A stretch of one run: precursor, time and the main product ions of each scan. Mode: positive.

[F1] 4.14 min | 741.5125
        MZ   Relative
=====================
  479.8133          9
  422.9098         11
  398.8593          9
  349.2552         23
  348.2534        100
  346.1690          9
  335.9875          8
  266.0325          9
  241.7935          9
  190.1363          8
  189.1303         13
  163.0719          9
  143.8666          9
  132.1413         20
  130.1719         11
  122.9251          8
  105.0327         10
   82.9648          8

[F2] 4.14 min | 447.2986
        MZ   Relative
=====================
  447.2981        100
  426.8605         22
  425.1680         17
  410.8409         18
  352.8778         12
  342.8737         18
  323.2291         25
  320.9930         20
  296.1677         27
  270.3022          6
  229.0180         18
  209.0031         26
  194.8194         28
  183.0247         15
  164.0952         22
  162.9867         23
  129.8633         15
   98.9709         23

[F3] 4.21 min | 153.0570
        MZ   Relative
=====================
  127.0056         29
  122.0287         18
  121.0285        100
  117.9368          5
  116.9339         16
  107.0536         19

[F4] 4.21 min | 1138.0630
        MZ   Relative
=====================
  944.0852         28
  944.0101         34
  859.0566         46
  836.7098         35
  812.5967         22
  788.2549         24
  779.6007         22
  741.8198         25
  634.7737         23
  623.7350         38
  590.0922         26
  441.3283         27
  439.2027         25
  379.2402         37
  307.1532         35
  283.0606         28
  217.0470        100
  171.0617         22

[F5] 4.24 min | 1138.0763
        MZ   Relative
=====================
 1087.5215         29
 1012.9133         34
  967.3794         27
  943.9645         34
  892.6705         31
  815.5662         24
  779.8781         45
  768.7075         36
  765.9013         31
  720.7377         27
  703.6825         46
  577.2104         27
  414.2527         23
  412.8483         31
  287.1840         42
  236.1692         44
  217.0480        100
  196.1969         44

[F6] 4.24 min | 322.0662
        MZ   Relative
=====================
  308.0361         22
  305.1436         22
  219.1126         16
  218.8799         30
  214.0076         22
  178.0188         33
  172.0478         38
  171.0512         18
  170.0462        100
  155.0172         22
  154.0233         27
  153.0467         24
  153.0211         81
  130.0221         27
  128.0235         34
  126.0317         25
   93.0642         29
   80.9092         27

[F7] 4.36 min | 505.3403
        MZ   Relative
=====================
  505.3366        100
  499.2939         17
  485.2867         13
  470.1745         16
  448.8986         17
  429.2567         14
  401.3830         12
  395.0640         15
  392.8241         13
  385.2594         16
  345.1178         12
  314.8675         14
  312.9598         12
  305.0251         13
  300.8716         13
  285.1703         16
  258.9160         16
  130.9382         17

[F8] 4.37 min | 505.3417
        MZ   Relative
=====================
  460.2585         63
  433.2373         57
  426.2562         65
  412.9534         50
  357.2394         51
  353.2630         60
  347.9265         69
  342.8553         51
  322.9071         69
  306.1562         55
  286.1831        100
  285.1602         72
  276.8663         69
  208.9915         61
  139.0542         60
  133.1017         52
  125.1016         57
  104.0620         56

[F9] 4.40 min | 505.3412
        MZ   Relative
=====================
  505.3348        100
  492.9551          6
  487.5391          7
  471.1293          7
  469.5711          8
  462.1908          7
  452.0758          5
  446.1077          6
  443.9412          5
  415.7612          5
  398.4223          6
  371.2440          5
  353.3156          5
  326.0316          6
  295.1889          5
  291.1677          4
  273.1697          6
  158.9680          6

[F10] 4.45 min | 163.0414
        MZ   Relative
=====================
  121.0291        100
  107.0506         14
   93.0339         33
   53.9664         16

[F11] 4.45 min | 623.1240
        MZ   Relative
=====================
  567.1648          8
  377.0667         11
  324.0527         21
  323.0526         99
  301.0259          9
  219.0065          9
  204.0472         11
  203.0306        100
  185.0144          8
  163.0385         35
  161.0112          8
  151.1198         10
  143.0100         23
  141.1106          9
  122.0323         17
  121.0270         75
  116.9574          7
  106.0673          8

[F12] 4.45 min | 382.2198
        MZ   Relative
=====================
  382.2227         28
  242.9119         29
  237.0038         51
  218.9978         48
  216.9261         26
  194.9943         27
  184.0168         24
  169.0941         26
  144.0074         24
  140.9882         35
  138.9978         30
  132.1385        100
  125.9467         26
  121.0317         49
  117.9129         26
  116.9876         26
  111.9286         27
   98.9737         44

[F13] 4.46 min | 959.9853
        MZ   Relative
=====================
  684.9964         47
  620.9488         44
  524.9106         45
  521.6644         49
  482.0040         49
  465.0487         43
  444.8974         51
  439.0377         74
  421.0133         47
  345.0329         45
  341.2796         54
  339.0184         43
  337.0315         63
  336.9949         53
  310.0022         54
  308.0080         55
  300.9994        100
  225.0214         53

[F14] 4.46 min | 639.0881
        MZ   Relative
=====================
  579.0670         28
  460.0479         65
  369.0151         31
  360.0322         34
  357.0334         40
  340.1848         29
  340.0013         33
  315.0147         37
  303.9625         35
  297.0030         45
  237.0032         53
  231.0161         28
  219.0006         72
  194.9930         35
  176.9872         34
  163.0376         51
  121.0274        100
  110.0666         29

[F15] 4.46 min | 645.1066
        MZ   Relative
=====================
  602.2160         27
  460.4333         26
  451.5212         25
  415.8745         18
  361.0034         20
  355.0232         24
  345.0280         27
  261.0244         20
  257.9786         18
  225.0144        100
  220.0061         22
  218.9947         23
  187.8624         29
  140.9971         19
  129.0977         21
  105.9956         20
  105.1285         23
  104.9887         21

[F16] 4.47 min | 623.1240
        MZ   Relative
=====================
  374.9072          8
  325.0612          8
  324.0580         14
  323.0504        100
  285.1837          8
  205.0365          8
  203.0293         65
  181.0240          8
  177.0878          8
  174.0656          8
  164.0694          8
  164.0517          9
  163.0388         22
  144.0145          8
  143.0115         21
  125.1327          7
  121.0297         75
   71.9452          8

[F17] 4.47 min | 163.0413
        MZ   Relative
=====================
  145.0769         15
  130.0560         20
  128.9530         23
  122.9405          5
  122.8500          7
  122.0351         23
  121.0280        100
  111.0417         17
  108.0794         18
   83.0754         12
   55.0774         26

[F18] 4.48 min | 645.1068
        MZ   Relative
=====================
  569.7271         12
  460.8006         14
  405.2040         13
  346.0650         16
  323.0428         13
  301.0201         13
  285.1669         19
  276.1115         12
  264.1463         15
  262.2284         13
  258.0680         15
  226.0153         30
  225.0117        100
  202.0043         11
  183.0111         14
  171.0901         15
  121.0263         14
  104.9912         35

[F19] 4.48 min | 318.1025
        MZ   Relative
=====================
  292.0442          9
  262.0569         12
  219.0182          9
  210.9756         12
  199.0927         12
  195.0054         15
  164.0313         13
  151.0048         11
  133.0097         13
  128.9869         12
  123.0266          9
  122.0334         13
  121.0279        100
  120.9076         14
  113.9060         10
   89.9966         12
   82.9539         10
   53.9284         12

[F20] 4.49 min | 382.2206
        MZ   Relative
=====================
  240.9061         15
  237.0111         24
  229.1927         17
  223.0842         17
  199.0311         15
  194.0229         15
  183.0243         37
  176.9900         24
  172.0340         15
  168.9932         17
  143.0054         35
  138.9928         73
  133.1396         15
  132.1376        100
  132.0532         16
  125.0125         24
  121.0281         16
   46.9975         17

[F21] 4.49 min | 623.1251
        MZ   Relative
=====================
  470.3259         10
  428.0249         10
  399.1931          8
  324.0487         27
  323.0483         44
  308.3156          8
  273.7686         10
  244.0518          9
  204.0304         14
  203.0297        100
  163.0378         58
  143.0131         19
  138.1404          9
  122.0323         14
  121.0286         43
  103.8489         10
   95.0698          9
   55.9241          9

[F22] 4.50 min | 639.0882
        MZ   Relative
=====================
  460.0431         32
  459.0209         32
  427.0044         35
  375.0693         33
  375.0284         40
  357.0220         57
  339.0184        100
  333.0369         54
  331.0389         36
  315.0122         54
  297.0167         32
  252.9842         32
  237.0054         83
  225.0050         35
  218.9950         90
  177.9921         31
  122.0316         37
  121.0263         76

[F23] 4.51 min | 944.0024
        MZ   Relative
=====================
  943.9908         15
  623.0438         12
  547.0563         12
  538.9202         12
  451.9275         11
  394.0127         12
  375.0770         14
  358.0336         13
  345.0339         63
  323.0282         14
  315.0196         13
  292.9158         12
  255.0302         17
  226.0108         12
  225.0126        100
  219.9885         12
  219.0007         26
  104.9926         15

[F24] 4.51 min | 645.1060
        MZ   Relative
=====================
  581.2869          8
  524.3365         10
  423.2413          8
  419.1851          8
  375.0423         11
  361.0338         10
  351.0332          9
  345.0321          8
  343.0057          8
  226.0156         20
  225.0122        100
  221.0821         11
  220.0062         10
  197.9823          9
  121.0287         14
  104.9932         25
   95.0174         10
   66.9991          9

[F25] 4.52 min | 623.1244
        MZ   Relative
=====================
  324.0559         20
  323.0526         75
  204.0343          6
  203.0320         64
  185.0250          3
  164.0438          2
  163.0378         23
  161.0207          2
  144.0125          2
  143.0104         14
  122.0311          9
  121.0290        100

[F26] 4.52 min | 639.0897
        MZ   Relative
=====================
  509.0011         15
  477.0497         19
  459.0402         24
  417.0085         16
  376.0383         21
  375.0352         26
  358.0341         19
  357.0271        100
  340.0257         16
  339.0172         52
  315.0193         39
  297.0062         63
  237.0069         65
  218.9955         96
  215.2266         15
  176.9838         28
  121.0276         24
   98.9729         23

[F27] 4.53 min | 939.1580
        MZ   Relative
=====================
  579.0486         28
  519.0651         27
  519.0576         22
  477.0506         66
  461.0440         20
  459.0377        100
  435.0427         36
  417.0216         22
  375.0417         58
  357.0271         88
  345.0293         31
  339.0163         65
  333.0306         23
  315.0135         20
  237.0057         41
  225.0148         97
  218.9919         33
  121.0301         28

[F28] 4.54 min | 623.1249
        MZ   Relative
=====================
  493.1318          4
  324.0560         16
  323.0510         56
  301.0320          9
  289.9056          4
  276.9591          5
  263.1674          4
  225.0207          5
  204.0333         10
  203.0318         74
  176.1966          4
  163.0384         37
  161.0164          4
  143.0106         27
  122.0295         16
  121.0294        100
   92.1124          4
   60.9654          4

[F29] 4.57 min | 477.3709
        MZ   Relative
=====================
  471.2161          8
  334.1771          6
  315.1826          8
  308.0889         10
  287.1708          9
  286.1868         12
  280.8850          9
  255.8066          9
  252.9022         12
  251.1770         16
  250.1753        100
  249.1434         12
  241.0980         11
  210.2164         10
  194.7890          9
  181.0726         10
  143.0039         12
  120.0842         16

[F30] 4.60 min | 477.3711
        MZ   Relative
=====================
  475.3299         18
  376.8299         14
  348.9786         11
  344.8489         16
  333.0323         17
  311.8912         12
  309.1555         14
  306.0280         15
  266.1369         11
  251.1803         27
  250.1779        100
  249.9202         13
  249.8132          9
  234.9997         17
  220.1011         10
  211.0687         10
  202.1124         11
   44.9719         12

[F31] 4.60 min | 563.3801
        MZ   Relative
=====================
  563.3758        100
  471.5622         18
  452.8386         15
  440.8232         15
  421.8634         14
  413.0756         18
  380.8704         18
  349.9758         15
  342.0531         17
  341.1665         19
  333.9082         18
  260.1512         17
  220.9376         19
  219.0571         16
  165.0504         22
  156.0333         18
  107.9659         16
   72.9092         14

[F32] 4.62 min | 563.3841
        MZ   Relative
=====================
  563.3779        100
  535.6174          9
  454.9326          6
  452.3002          6
  441.0649          8
  434.0457          6
  421.1109          6
  418.0899          7
  405.0003          8
  356.7958          8
  355.1511          6
  339.1837          6
  329.9950          8
  297.3266          6
  259.1245          7
  222.9030          5
  164.9249          5
  109.0729          9

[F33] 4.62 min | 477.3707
        MZ   Relative
=====================
  475.3227          9
  473.2746          9
  466.2518         11
  364.9397          8
  340.7911          8
  313.9539          7
  266.1528          8
  251.1834         26
  250.1778        100
  250.0551          8
  246.0678          8
  226.2674          6
  214.0863         11
  205.9643         11
  181.1689         10
  173.0065          7
  129.9904          8
  127.1334         12

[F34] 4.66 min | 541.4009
        MZ   Relative
=====================
  451.4867         54
  419.3848         57
  404.8479         34
  395.4865        100
  391.9256         37
  332.8791         46
  286.1831         36
  283.9786         40
  262.0997         36
  250.1897         42
  237.9558         50
  206.1699         46
  168.1356         39
  158.9629         46
  150.0867         41
  138.9557         39
  121.0982         39
  117.0953         41

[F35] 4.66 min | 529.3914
        MZ   Relative
=====================
  484.3645         17
  482.3767         56
  430.2845         18
  395.3531         20
  343.2650         32
  342.2687         29
  332.1278         17
  328.9977         18
  324.2497         18
  264.0333         20
  233.0475         24
  199.1575         27
  171.1215         28
  156.1399         17
  141.1107         19
  140.1432        100
  124.1210         28
  123.1150         39

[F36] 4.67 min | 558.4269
        MZ   Relative
=====================
  542.3262         48
  486.4233         52
  473.1920         62
  447.1001         53
  436.9737         48
  407.8489         83
  396.1846         56
  369.1109         56
  330.1323         55
  329.1277         50
  310.8686         64
  266.1429         55
  254.0236         56
  250.1670         64
  242.0412         47
  206.0499         73
  166.0924         86
  117.1039        100

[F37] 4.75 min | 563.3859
        MZ   Relative
=====================
  561.8402         38
  561.3510        100
  477.2311         40
  430.8376         41
  417.9145         50
  403.0836         39
  393.2030         64
  391.4566         54
  378.9530         49
  328.1786         45
  307.8893         53
  286.1796         50
  279.1460         42
  242.9181         52
  217.1284         45
  213.1204         66
  155.0723         40
  124.1196         41

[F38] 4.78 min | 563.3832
        MZ   Relative
=====================
  563.3782        100
  561.3591         47
  555.5929         18
  526.3985         15
  485.8396         17
  475.9539         16
  464.8172         16
  438.0728         29
  407.8207         21
  397.8224         16
  370.2666         16
  329.1927         18
  316.8592         15
  286.1966         17
  277.1578         16
  251.8553         16
  202.9986         22
  168.1431         18

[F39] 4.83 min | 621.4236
        MZ   Relative
=====================
  621.4174        100
  587.8651         15
  578.1433         18
  521.1330         21
  496.3013         15
  479.9309         17
  438.5061         18
  360.8032         18
  353.8319         17
  330.2082         15
  325.0961         16
  318.8937         22
  305.1019         16
  298.9554         18
  295.1136         18
  280.1480         15
  262.0224         19
  256.8674         17

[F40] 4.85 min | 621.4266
        MZ   Relative
=====================
  621.4183        100
  604.4944          7
  564.7549          8
  487.3235          8
  484.7872          8
  457.0403          8
  433.9251          6
  432.9597          7
  420.9268          7
  381.9151          7
  380.1435          6
  354.8846          8
  254.1314          8
  246.8425          7
  198.1224          8
  169.1485          8
  134.8224          8
   86.8785          7

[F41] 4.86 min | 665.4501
        MZ   Relative
=====================
  592.7199         90
  551.7572         68
  547.7812         68
  527.8333         72
  455.0596         66
  445.0151         66
  439.1898         72
  438.8145         72
  421.7807         84
  417.7519         76
  378.0006         84
  321.9707         70
  304.9628         76
  288.9134         72
  286.1729         84
  276.1150        100
  275.0970         98
  232.1217         70

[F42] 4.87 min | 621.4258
        MZ   Relative
=====================
  621.4172        100
  583.8426          3
  555.6492          3
  527.2437          3
  504.5380          3
  453.1681          2
  446.7509          3
  422.9220          2
  388.3639          3
  385.7443          3
  384.1823          3
  283.2144          3
  212.0323          2
  201.1482          3
  200.9253          2
  179.9707          3
  168.1302          3
   95.0873          3

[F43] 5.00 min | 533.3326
        MZ   Relative
=====================
  530.2455         98
  514.0959         71
  488.3340         55
  433.9498         69
  432.9884         67
  429.2594        100
  403.8711         78
  399.1929         63
  378.2171         73
  310.2376         86
  305.1503         76
  301.9221         86
  286.9814         73
  286.1896         69
  204.0320         98
  203.0155         71
  176.0564         67
  123.0420         63

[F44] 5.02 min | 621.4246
        MZ   Relative
=====================
  621.4239        100
  619.3990         33
  619.3517         17
  537.4101         19
  506.0186         17
  417.8372         17
  375.2349         18
  359.2622         18
  330.2044         16
  317.1745         17
  304.0874         17
  302.8808         17
  294.8502         21
  285.0023         23
  260.0125         27
  254.0774         20
  155.0797         18
  140.8601         21

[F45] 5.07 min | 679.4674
        MZ   Relative
=====================
  677.7181         70
  677.4850         78
  662.9139         75
  571.7055         52
  547.2364        100
  507.4794         56
  490.1792         65
  457.8108         68
  447.9211         64
  438.1841         60
  437.1945         62
  431.6851         54
  390.9844         56
  367.8959         57
  362.8096         54
  341.7469         54
  291.1879         79
  267.1439         75

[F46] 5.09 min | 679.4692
        MZ   Relative
=====================
  679.4591        100
  544.3575          7
  495.9726          4
  456.8058          5
  439.0475          6
  385.0444          4
  382.2687          4
  379.2705          6
  365.0075          4
  339.0292          5
  333.8708          5
  318.7678          5
  279.3087          5
  258.8903          5
  198.0689          4
  184.1004          5
  178.8933          5
  172.1225          5

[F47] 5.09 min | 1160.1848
        MZ   Relative
=====================
  989.3912         27
  962.9572         16
  921.0845         14
  872.2717         21
  852.9000         18
  660.3533         13
  606.2126         21
  352.2122         15
  265.1402         15
  245.0755         19
  241.1609         19
  239.1591        100
  239.1143         19
  237.1518         18
  237.1143         17
  236.1597         15
  112.0443         17
   88.9348         17

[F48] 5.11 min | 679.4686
        MZ   Relative
=====================
  671.0503         74
  665.7709         70
  656.4163         82
  633.8354         79
  616.2905         72
  603.8728         93
  548.9275         77
  535.1470         77
  331.1947         81
  302.8357         79
  299.0172         74
  283.1138        100
  267.1307         74
  208.9079        100
  181.0883         82
  180.8848         74
  144.9667         79
   98.0384         98

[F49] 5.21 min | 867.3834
        MZ   Relative
=====================
  678.6624          3
  483.8856          4
  456.1746          3
  455.1721         22
  454.1692         25
  453.1661        100
  452.8436          3
  446.2047          3
  425.7103          3
  376.9995          3
  363.1134          4
  347.0698          3
  337.2403          4
  333.9443          4
  309.1448          3
  277.3239          3
  263.1289          3
  249.1685          3

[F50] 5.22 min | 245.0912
        MZ   Relative
=====================
  197.0791         42
  156.0705         42
  155.0874         49
  149.0378         40
  147.0834         41
  140.9832         49
  135.0848         84
  133.0100         49
  124.9871         37
  117.0566         50
  114.0337         51
  110.9790         72
  107.0855        100
  104.0594         36
  101.9573         48
   98.9789         34
   95.0874         43
   60.9251         58

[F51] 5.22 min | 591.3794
        MZ   Relative
=====================
  591.3773        100
  547.3488         34
  545.3704         67
  496.1378         36
  488.3352         34
  453.1644         37
  438.2066         32
  437.1198         38
  419.2549         30
  398.3391         30
  384.1476         39
  361.0305         34
  289.1710         33
  256.1728         36
  235.0483         30
  139.0755         34
  119.0835         33
   98.9890         35

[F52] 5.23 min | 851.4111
        MZ   Relative
=====================
  808.0384          4
  807.9822          3
  679.0555          3
  476.7879          2
  439.2001         11
  438.3226          3
  438.1937         31
  437.2827          2
  437.1924        100
  437.0879          3
  400.2316          3
  370.1861          2
  353.1073          3
  345.4287          3
  336.3523          3
  320.8217          2
  303.8238          3
  303.1253          5

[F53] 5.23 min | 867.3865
        MZ   Relative
=====================
  718.9272          8
  692.9478          9
  657.0491          7
  644.6093          8
  455.1673         26
  454.1660         63
  453.1660        100
  452.6555          8
  437.1733          9
  437.1275          7
  436.1544          7
  429.0961          7
  403.7473          8
  345.1772         10
  331.1455          9
  286.1898          9
  278.9499          8
  226.9534         10

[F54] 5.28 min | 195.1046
        MZ   Relative
=====================
  191.0597         23
  181.0725         20
  174.9703         21
  168.0658         23
  167.0661         29
  161.0248         24
  157.9008         16
  149.0607         27
  140.0418         25
  122.1497         10
  121.0259        100
   95.0543         25
   75.0144         21
   64.9245          3

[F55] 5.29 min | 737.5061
        MZ   Relative
=====================
  737.4969        100
  717.3171         22
  710.1018         33
  560.7610         24
  553.7557         25
  544.7998         23
  492.8579         23
  462.7687         26
  438.1897         39
  422.8486         25
  411.0105         24
  395.8442         23
  379.1859         24
  366.8090         28
  348.9967         23
  304.1537         30
  185.1500         28
  133.0902         31

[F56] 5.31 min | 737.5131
        MZ   Relative
=====================
  684.4447         71
  663.7649         67
  622.4578         67
  551.7480         71
  529.8656         76
  500.9189         82
  466.8921         82
  447.4832         95
  434.8959         85
  415.2053         75
  412.8159         76
  396.8861        100
  394.8705         67
  338.8867         71
  327.9012         71
  295.1410         73
  285.1000         75
  134.0770         82

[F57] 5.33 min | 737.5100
        MZ   Relative
=====================
  737.5029        100
  681.4236          5
  646.2991          6
  642.5148          7
  631.0687          5
  539.4940          5
  494.3440          4
  405.1047          6
  398.8120          5
  365.1339          4
  343.1211          5
  280.9117          5
  262.2547          4
  250.8900          4
  234.1856          6
  172.0368          5
  158.9731          6
  137.0946          6

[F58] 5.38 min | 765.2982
        MZ   Relative
=====================
  640.7508         11
  585.7642         14
  559.3535         13
  554.0845         13
  525.8655         14
  524.9211         11
  439.3076         13
  438.2002         41
  437.1924        100
  402.1900         18
  364.1347         12
  355.9397         12
  352.0945         17
  351.0806         59
  295.2099         11
  284.2610         16
  205.0145         16
  150.0627         12

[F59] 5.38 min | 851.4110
        MZ   Relative
=====================
  809.0388         10
  807.8900         11
  684.3784         11
  666.5073         11
  592.7407         10
  548.9010         11
  442.8690         11
  439.4786         10
  439.2010         31
  438.1913         35
  437.1932        100
  436.7874         10
  405.2092         11
  403.2724         12
  397.2201         10
  319.9354          9
  274.0953         10
  259.1281         11

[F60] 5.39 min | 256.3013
        MZ   Relative
=====================
  241.0765         55
  212.9263        100
  202.8742         75
  194.9086         64
  184.1131         85
  170.9657         75
  159.0736         87
  140.0043         66
  101.0130         75
   78.0193         91

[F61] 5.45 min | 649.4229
        MZ   Relative
=====================
  628.0817         68
  603.4011        100
  603.0373         49
  599.1580         62
  598.2132         82
  515.2206         51
  510.0654         51
  430.8710         51
  414.8890         56
  363.1776         51
  337.1027         55
  323.1504         61
  308.8716         69
  289.0624         68
  275.1140         52
  173.0248         69
  140.0818         59
  135.8389         58

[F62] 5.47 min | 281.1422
        MZ   Relative
=====================
  238.1618         35
  198.9303         35
  193.0596         22
  187.0371         35
  175.9353         33
  173.0171         33
  171.9585         38
  168.9262         30
  161.1361         23
  158.9380         44
  147.1172         36
  134.0669         28
  133.0926         67
  133.0625        100
  123.0864         24
  112.0762         31
  106.0778         38
  105.0688         82

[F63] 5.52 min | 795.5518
        MZ   Relative
=====================
  795.5428        100
  687.1038         27
  652.1717         28
  583.0501         21
  563.3425         22
  561.7422         26
  557.9559         27
  519.3134         30
  477.0799         35
  437.1990         44
  428.9814         30
  357.9211         37
  335.0764         21
  327.9124         21
  282.9771         32
  216.9323         22
  161.0199         28
  159.9231         33

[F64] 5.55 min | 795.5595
        MZ   Relative
=====================
  739.5608         65
  572.1580         60
  529.7834         89
  498.2588         73
  483.2288         63
  477.0534         56
  436.9947         76
  408.2954         56
  359.8928         60
  347.1771         60
  346.3728         56
  300.8133         60
  296.9526        100
  285.8601         73
  227.9441         55
  219.1451         60
  214.7858         69
  158.9655         53

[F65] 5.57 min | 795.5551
        MZ   Relative
=====================
  795.5444        100
  778.1945         10
  772.4974         13
  744.1843         12
  686.2785         10
  661.2441         13
  637.7098         14
  613.6895         14
  585.0404         11
  578.8132         15
  576.7847         10
  549.7159         11
  505.3025         10
  438.2101         10
  433.3282         10
  392.3116         10
  181.0830         10
  134.9981         10

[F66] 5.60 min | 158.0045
        MZ   Relative
=====================
  143.0702         33
  115.0560        100
  101.9510         81
   65.9314         52

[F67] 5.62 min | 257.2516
        MZ   Relative
=====================
  231.1401         36
  230.9254         32
  226.8453         44
  225.1429         34
  186.9115         33
  185.1145         42
  176.8998         34
  174.7832         49
  171.1069        100
  162.9879         47
  156.0826         42
  155.0524         35
  127.0144         32
  124.9947         39
  114.9194         53
  112.9775         44
  107.0823         48
  103.0513         45

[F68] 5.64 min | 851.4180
        MZ   Relative
=====================
  808.9892         43
  807.9909         34
  675.9838         31
  675.1194         31
  634.9536         41
  585.0356         46
  542.0201         45
  526.5901         44
  515.8033         30
  470.8093         33
  463.1279         36
  462.9823         38
  438.2072         36
  437.2006        100
  427.8148         36
  410.3164         34
  243.9429         31
  107.9677         44

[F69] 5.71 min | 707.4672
        MZ   Relative
=====================
  707.4587        100
  661.4183         22
  621.9264         24
  603.3939         31
  539.1511         31
  520.8421         25
  519.1447         27
  482.0172         27
  468.7818         26
  439.3608         22
  411.4259         38
  402.2769         23
  256.1374         31
  237.1122         25
  235.1151         31
  233.0748         22
  168.1327         35
  159.9682         21

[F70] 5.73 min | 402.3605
        MZ   Relative
=====================
  359.1642         17
  317.1632         19
  315.3588         18
  305.3348         16
  286.2874         18
  284.2722         21
  283.2604        100
  269.8736         18
  258.7305         18
  251.9279         22
  239.1362         18
  204.0776         18
  186.9280         18
  159.0959         20
  132.9616         18
  124.0731         18
  112.1140         17
  110.1021         16

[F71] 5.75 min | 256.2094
        MZ   Relative
=====================
  238.1769         15
  225.1311         15
  197.1124         16
  185.1178         29
  184.1115         43
  172.1132         45
  171.1040        100
  170.8977         20
  170.0976         19
  158.9270         15
  158.0959         17
  157.0954         14
  154.0727         16
  144.0815         31
  141.0628         16
  134.9658         17
  129.0797         13
  111.9160         14

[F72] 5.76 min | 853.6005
        MZ   Relative
=====================
  849.9453         79
  844.9046         71
  808.0752         85
  808.0122         63
  741.3912         83
  691.6389         69
  651.0533         92
  545.1434         81
  542.7806         79
  529.7695         71
  523.8628         71
  459.8147         88
  447.7696         81
  432.8149        100
  414.9256         65
  374.8112         71
  287.1233         65
  264.0625         67

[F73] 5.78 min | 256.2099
        MZ   Relative
=====================
  210.1266         26
  200.9450         29
  196.0965         26
  185.1140         41
  184.1098         71
  183.0946         28
  172.1117         53
  171.1501         26
  171.1033        100
  170.8560         31
  170.0956         61
  168.0811         26
  165.9616         31
  158.1008         28
  156.0831         54
  139.9945         29
  137.0198         29
  117.0715         26

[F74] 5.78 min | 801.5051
        MZ   Relative
=====================
  784.7432         63
  717.7429         60
  673.1867         63
  659.8732         84
  645.0640         57
  567.0132         79
  542.7849         56
  530.6949         59
  509.9348         81
  464.2465         65
  440.7928         57
  419.4213         62
  413.2486         59
  290.9060         60
  234.1974        100
  207.9827         83
  111.0376         62
  107.9698         75

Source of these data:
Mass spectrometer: maXis
Run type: standard
Dose: 10 µM
Extract: methanol
Dataset: NIH Pharmacologically Active Library
Repository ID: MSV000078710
